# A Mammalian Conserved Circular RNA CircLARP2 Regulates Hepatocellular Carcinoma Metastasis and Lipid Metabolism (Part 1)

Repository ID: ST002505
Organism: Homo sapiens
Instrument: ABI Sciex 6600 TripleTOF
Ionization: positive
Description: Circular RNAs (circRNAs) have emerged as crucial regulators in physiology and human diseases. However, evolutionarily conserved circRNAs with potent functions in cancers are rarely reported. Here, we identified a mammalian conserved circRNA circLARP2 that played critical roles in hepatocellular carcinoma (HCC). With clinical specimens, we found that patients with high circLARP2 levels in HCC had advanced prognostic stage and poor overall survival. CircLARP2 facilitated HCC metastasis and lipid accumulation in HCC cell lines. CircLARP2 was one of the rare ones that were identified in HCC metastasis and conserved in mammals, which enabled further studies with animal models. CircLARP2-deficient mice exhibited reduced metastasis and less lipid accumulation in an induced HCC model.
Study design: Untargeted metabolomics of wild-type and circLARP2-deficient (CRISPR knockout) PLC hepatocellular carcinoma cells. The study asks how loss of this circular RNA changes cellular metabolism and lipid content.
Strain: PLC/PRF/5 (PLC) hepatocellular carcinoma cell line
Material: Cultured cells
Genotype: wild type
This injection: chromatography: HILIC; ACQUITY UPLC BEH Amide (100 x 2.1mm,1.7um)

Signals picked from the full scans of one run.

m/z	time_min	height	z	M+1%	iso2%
331.202	2.74	2.4e3	-	-	-
723.535	2.74	1.8e3	-	-	-
524.335	2.75	7.4e3	-	-	-
494.319	2.75	6.5e3	-	-	-
98.975	2.75	2.3e3	-	-	-
454.384	2.75	2.1e3	-	-	-
370.295	2.75	1.9e3	-	-	-
82.913	2.75	1.9e3	-	-	-
428.369	2.77	1.4e4	1	31	-
145.073	2.77	4.8e3	-	-	-
249.105	2.77	2.7e3	-	-	-
542.184	2.77	2.5e3	-	-	-
267.277	2.79	1.6e4	-	-	-
343.295	2.79	8.7e3	-	-	-
741.530	2.79	5.0e3	-	-	-
236.114	2.79	4.1e3	-	-	-
424.341	2.79	3.6e3	-	-	-
371.077	2.79	3.6e3	-	-	-
240.229	2.79	3.6e3	-	-	-
211.137	2.79	3.0e3	-	-	-
274.270	2.79	2.7e3	-	-	-
247.110	2.79	1.9e3	-	-	-
204.085	2.80	7.0e3	-	-	-
414.356	2.80	6.0e3	-	-	-
186.078	2.80	3.9e3	-	-	-
240.234	2.80	3.7e3	-	-	-
190.091	2.80	2.1e3	-	-	-
86.070	2.81	6.9e3	-	-	-
397.145	2.81	5.6e3	-	-	-
412.340	2.81	5.1e3	-	-	-
261.123	2.81	3.3e3	-	-	-
85.909	2.81	2.5e3	-	-	-
508.296	2.81	2.1e3	-	-	-
168.062	2.81	2.0e3	-	-	-
496.299	2.82	7.0e3	-	-	-
543.179	2.82	6.3e3	1	37	-
261.126	2.82	3.3e3	-	-	-
219.056	2.82	2.7e3	-	-	-
501.120	2.82	2.0e3	-	-	-
543.188	2.83	6.3e3	-	-	-
186.075	2.83	5.4e3	-	-	-
301.155	2.83	4.2e3	-	-	-
333.145	2.83	3.2e3	-	-	-
113.719	2.83	2.6e3	-	-	-
311.110	2.83	2.5e3	-	-	-
398.144	2.84	1.4e4	-	-	-
170.090	2.84	1.2e4	-	-	-
811.665	2.84	6.5e3	1	47	-
502.114	2.84	4.7e3	-	-	-
387.334	2.84	4.3e3	-	-	-
546.347	2.84	2.8e3	-	-	-
119.036	2.85	1.1e4	-	-	-
386.326	2.85	1.1e4	-	-	-
262.103	2.85	8.3e3	-	-	-
145.075	2.85	7.8e3	-	-	-
110.070	2.85	7.0e3	-	-	-
150.111	2.85	6.3e3	-	-	-
785.645	2.85	5.7e3	-	-	-
217.105	2.85	2.3e3	-	-	-
168.066	2.85	2.2e3	-	-	-
508.336	2.85	1.9e3	-	-	-
293.102	2.86	5.8e3	-	-	-
813.676	2.86	5.6e3	1	64	-
358.290	2.86	5.3e3	-	-	-
167.081	2.86	2.1e3	-	-	-
156.073	2.86	1.9e3	-	-	-
312.108	2.87	8.3e3	1	17	16
275.143	2.87	6.8e3	-	-	-
290.122	2.87	5.8e3	-	-	-
373.079	2.87	5.3e3	-	-	-
339.286	2.87	4.8e3	-	-	-
148.039	2.87	3.7e3	-	-	-
390.087	2.87	3.6e3	1	32	-
124.085	2.87	2.9e3	-	-	-
761.577	2.87	2.3e3	-	-	-
279.089	2.87	2.1e3	-	-	-
436.352	2.88	1.1e4	-	-	-
370.296	2.88	1.1e4	1	23	-
536.406	2.88	3.2e3	1	35	-
786.652	2.88	2.4e3	-	-	-
294.098	2.89	1.5e4	-	-	-
707.589	2.89	3.6e3	1	17	-
150.060	2.89	2.1e3	-	-	-
757.618	2.89	2.0e3	-	-	-
370.292	2.90	1.0e4	1	24	-
731.605	2.90	9.7e3	1	50	13
329.148	2.90	7.5e3	-	-	-
152.068	2.90	7.0e3	-	-	-
432.319	2.90	3.1e3	1	27	-
313.275	2.90	2.3e3	-	-	-
344.136	2.90	2.2e3	-	-	-
382.290	2.90	1.8e3	-	-	-
717.586	2.91	8.0e3	1	41	-
685.560	2.91	6.8e3	1	48	-
121.039	2.91	5.9e3	-	-	-
520.507	2.91	4.4e3	1	36	-
422.337	2.91	3.7e3	1	29	-
725.550	2.92	5.3e3	1	61	-
358.295	2.92	4.1e3	-	-	-
761.514	2.92	3.5e3	1	70	-
